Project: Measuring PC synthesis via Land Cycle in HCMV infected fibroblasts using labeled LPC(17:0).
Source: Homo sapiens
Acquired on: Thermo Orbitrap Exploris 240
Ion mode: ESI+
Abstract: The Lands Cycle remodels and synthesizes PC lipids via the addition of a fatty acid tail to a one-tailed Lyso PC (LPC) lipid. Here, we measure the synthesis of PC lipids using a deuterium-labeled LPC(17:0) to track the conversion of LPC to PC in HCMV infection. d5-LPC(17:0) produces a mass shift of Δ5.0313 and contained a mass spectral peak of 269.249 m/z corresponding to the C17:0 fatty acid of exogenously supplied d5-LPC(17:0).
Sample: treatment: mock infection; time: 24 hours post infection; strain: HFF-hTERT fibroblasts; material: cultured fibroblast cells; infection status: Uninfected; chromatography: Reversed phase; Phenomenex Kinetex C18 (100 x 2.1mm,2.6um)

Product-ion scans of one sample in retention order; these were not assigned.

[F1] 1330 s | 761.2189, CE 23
| M/Z | Relative intensity |
| ---: | ---: |
| 184.0733 | 100 |
| 228.9716 | 13 |
| 281.0509 | 15 |
| 299.0620 | 29 |
| 300.0609 | 30 |
| 301.0609 | 14 |
| 387.2125 | 12 |
| 417.0349 | 14 |
| 429.0883 | 12 |
| 430.0895 | 17 |
| 431.0868 | 15 |
| 457.5139 | 17 |
| 478.0394 | 11 |
| 506.1053 | 24 |

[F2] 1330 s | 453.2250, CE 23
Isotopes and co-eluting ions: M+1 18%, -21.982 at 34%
| M/Z | Relative intensity |
| ---: | ---: |
| 129.1335 | 4 |
| 202.0888 | 8 |
| 213.9872 | 4 |
| 228.9699 | 5 |
| 363.7904 | 18 |
| 381.8019 | 6 |
| 408.7880 | 15 |
| 426.7986 | 6 |
| 453.2241 | 100 |

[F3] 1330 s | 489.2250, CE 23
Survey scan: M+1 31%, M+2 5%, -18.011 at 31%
| M/Z | Relative intensity |
| ---: | ---: |
| 149.1677 | 1 |
| 202.0657 | 2 |
| 377.1908 | 1 |
| 435.6545 | 1 |
| 475.1665 | 1 |
| 489.2248 | 100 |

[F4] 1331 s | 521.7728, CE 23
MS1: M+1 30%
| M/Z | Relative intensity |
| ---: | ---: |
| 174.8258 | 49 |
| 202.0891 | 100 |
| 228.9705 | 93 |
| 320.1122 | 50 |
| 351.1376 | 55 |
| 446.4074 | 49 |

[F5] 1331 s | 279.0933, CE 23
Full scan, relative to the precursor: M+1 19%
| M/Z | Relative intensity |
| ---: | ---: |
| 55.0663 | 4 |
| 80.8874 | 4 |
| 149.0236 | 5 |
| 179.9721 | 5 |
| 216.8396 | 4 |
| 228.9681 | 6 |
| 244.3055 | 4 |
| 279.0931 | 100 |

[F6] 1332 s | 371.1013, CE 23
| M/Z | Relative intensity |
| ---: | ---: |
| 55.0613 | 55 |
| 61.9392 | 56 |
| 73.0469 | 69 |
| 77.0486 | 54 |
| 138.0690 | 62 |
| 181.9609 | 69 |
| 355.0687 | 100 |

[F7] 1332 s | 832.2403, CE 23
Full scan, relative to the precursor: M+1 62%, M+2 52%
| M/Z | Relative intensity |
| ---: | ---: |
| 107.9673 | 8 |
| 221.0848 | 16 |
| 239.0950 | 7 |
| 281.0517 | 16 |
| 299.0621 | 28 |
| 355.0700 | 100 |
| 359.0286 | 12 |
| 415.0374 | 18 |
| 429.0894 | 14 |
| 605.3148 | 7 |
| 613.3468 | 6 |
| 745.4725 | 12 |

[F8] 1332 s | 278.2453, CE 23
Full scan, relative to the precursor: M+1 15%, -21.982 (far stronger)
| M/Z | Relative intensity |
| ---: | ---: |
| 138.9900 | 27 |
| 150.9214 | 26 |
| 278.2463 | 100 |

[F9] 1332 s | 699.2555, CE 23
| M/Z | Relative intensity |
| ---: | ---: |
| 81.9212 | 92 |
| 212.1739 | 95 |
| 228.9556 | 79 |
| 228.9683 | 92 |
| 247.8239 | 88 |
| 297.3726 | 94 |
| 524.9926 | 85 |
| 568.6602 | 100 |

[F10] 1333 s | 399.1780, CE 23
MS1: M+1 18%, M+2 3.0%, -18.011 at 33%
| M/Z | Relative intensity |
| ---: | ---: |
| 76.8980 | 1 |
| 107.0700 | 1 |
| 123.9052 | 1 |
| 134.1176 | 1 |
| 228.9668 | 1 |
| 264.9260 | 1 |
| 282.2173 | 1 |
| 380.3513 | 1 |
| 399.1775 | 100 |

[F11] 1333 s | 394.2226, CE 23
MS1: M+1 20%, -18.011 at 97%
| M/Z | Relative intensity |
| ---: | ---: |
| 84.8988 | 49 |
| 166.8931 | 49 |
| 169.8337 | 44 |
| 202.0890 | 100 |
| 274.0861 | 48 |

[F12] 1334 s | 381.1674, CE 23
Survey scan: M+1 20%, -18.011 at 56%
| M/Z | Relative intensity |
| ---: | ---: |
| 73.0694 | 2 |
| 141.8769 | 2 |
| 207.0709 | 2 |
| 227.0535 | 2 |
| 228.9621 | 4 |
| 228.9753 | 2 |
| 348.1695 | 2 |
| 381.1669 | 100 |

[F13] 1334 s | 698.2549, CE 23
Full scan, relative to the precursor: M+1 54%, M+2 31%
| M/Z | Relative intensity |
| ---: | ---: |
| 113.9875 | 47 |
| 202.0658 | 100 |
| 228.9655 | 63 |
| 520.1757 | 47 |
| 654.5421 | 44 |

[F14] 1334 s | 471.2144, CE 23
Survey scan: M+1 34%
| M/Z | Relative intensity |
| ---: | ---: |
| 58.0640 | 6 |
| 84.9448 | 5 |
| 114.8900 | 5 |
| 148.8505 | 6 |
| 156.9631 | 5 |
| 202.0890 | 7 |
| 228.9722 | 8 |
| 374.2005 | 5 |
| 407.3416 | 5 |
| 471.2139 | 100 |

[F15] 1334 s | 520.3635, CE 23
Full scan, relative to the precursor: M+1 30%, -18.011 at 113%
| M/Z | Relative intensity |
| ---: | ---: |
| 55.9248 | 50 |
| 74.0655 | 47 |
| 176.0013 | 45 |
| 228.9670 | 100 |
| 256.1972 | 48 |

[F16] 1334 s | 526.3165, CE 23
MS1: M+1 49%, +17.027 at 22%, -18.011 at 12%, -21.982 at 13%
| M/Z | Relative intensity |
| ---: | ---: |
| 123.0591 | 86 |
| 127.0904 | 81 |
| 156.0744 | 88 |
| 228.9618 | 96 |
| 307.8568 | 85 |
| 463.8868 | 100 |

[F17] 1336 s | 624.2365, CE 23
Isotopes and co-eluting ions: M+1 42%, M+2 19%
| M/Z | Relative intensity |
| ---: | ---: |
| 202.0891 | 94 |
| 228.9586 | 100 |
| 228.9722 | 90 |
| 319.7122 | 54 |
| 335.4103 | 46 |

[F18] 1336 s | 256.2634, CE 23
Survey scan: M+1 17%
| M/Z | Relative intensity |
| ---: | ---: |
| 256.1846 | 1 |
| 256.2633 | 100 |

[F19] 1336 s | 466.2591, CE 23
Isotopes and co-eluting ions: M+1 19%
| M/Z | Relative intensity |
| ---: | ---: |
| 201.2489 | 52 |
| 202.0890 | 100 |
| 212.0921 | 50 |
| 231.8820 | 49 |

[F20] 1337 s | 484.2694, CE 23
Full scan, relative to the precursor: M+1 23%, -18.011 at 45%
| M/Z | Relative intensity |
| ---: | ---: |
| 69.8817 | 12 |
| 71.9516 | 11 |
| 74.8854 | 12 |
| 75.0661 | 12 |
| 110.9539 | 12 |
| 116.8542 | 11 |
| 202.0783 | 70 |
| 228.9645 | 23 |
| 280.9781 | 13 |
| 387.7065 | 12 |
| 484.2754 | 100 |

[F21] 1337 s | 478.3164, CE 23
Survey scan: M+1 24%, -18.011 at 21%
| M/Z | Relative intensity |
| ---: | ---: |
| 72.9991 | 20 |
| 91.1128 | 17 |
| 202.0773 | 100 |
| 252.0926 | 21 |
| 291.8828 | 19 |
| 335.2879 | 18 |
| 374.6655 | 19 |

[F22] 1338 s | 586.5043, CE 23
| M/Z | Relative intensity |
| ---: | ---: |
| 73.0354 | 20 |
| 83.1115 | 19 |
| 96.0673 | 23 |
| 133.0859 | 23 |
| 202.0775 | 100 |
| 228.9641 | 54 |
| 429.8098 | 25 |
| 475.1433 | 25 |

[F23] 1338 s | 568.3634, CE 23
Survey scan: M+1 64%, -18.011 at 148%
| M/Z | Relative intensity |
| ---: | ---: |
| 92.9020 | 17 |
| 202.0777 | 100 |
| 228.9625 | 38 |
| 265.2498 | 19 |
| 420.7560 | 20 |
| 531.8246 | 18 |

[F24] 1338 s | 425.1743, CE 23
| M/Z | Relative intensity |
| ---: | ---: |
| 202.0774 | 65 |
| 228.9676 | 13 |
| 425.1745 | 100 |

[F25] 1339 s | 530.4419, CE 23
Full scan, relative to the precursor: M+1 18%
| M/Z | Relative intensity |
| ---: | ---: |
| 69.0787 | 18 |
| 85.0957 | 17 |
| 100.0275 | 15 |
| 114.1095 | 16 |
| 202.0773 | 100 |
| 222.1656 | 17 |
| 228.9614 | 35 |
| 252.1578 | 16 |
| 410.8177 | 17 |
| 467.7278 | 19 |

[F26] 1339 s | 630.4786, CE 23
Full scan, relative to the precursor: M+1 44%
| M/Z | Relative intensity |
| ---: | ---: |
| 81.0193 | 15 |
| 143.8984 | 18 |
| 164.9205 | 31 |
| 199.0526 | 16 |
| 202.0775 | 100 |
| 203.0819 | 23 |
| 228.9612 | 18 |
| 262.8398 | 15 |
| 271.1859 | 17 |
| 327.8812 | 19 |
| 372.0843 | 16 |
| 407.6556 | 16 |

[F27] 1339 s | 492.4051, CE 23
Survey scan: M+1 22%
| M/Z | Relative intensity |
| ---: | ---: |
| 108.1019 | 87 |
| 161.1430 | 79 |
| 179.1812 | 87 |
| 228.9708 | 100 |
| 474.2172 | 77 |

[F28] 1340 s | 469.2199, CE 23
| M/Z | Relative intensity |
| ---: | ---: |
| 125.1610 | 12 |
| 228.9632 | 25 |
| 282.7539 | 12 |
| 348.7485 | 13 |
| 416.8368 | 11 |
| 469.2197 | 100 |

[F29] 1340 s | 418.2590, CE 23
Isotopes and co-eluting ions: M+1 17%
| M/Z | Relative intensity |
| ---: | ---: |
| 228.9588 | 100 |
| 228.9728 | 100 |
| 247.9211 | 76 |
| 370.2097 | 78 |

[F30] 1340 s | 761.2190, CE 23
| M/Z | Relative intensity |
| ---: | ---: |
| 184.0732 | 100 |
| 225.0431 | 19 |
| 228.9642 | 39 |
| 281.0511 | 24 |
| 283.0498 | 28 |
| 299.0616 | 34 |
| 300.0631 | 27 |
| 301.0604 | 19 |
| 359.0281 | 21 |
| 417.0322 | 28 |
| 430.0922 | 26 |
| 432.0882 | 24 |
| 498.5779 | 19 |
| 506.1056 | 25 |
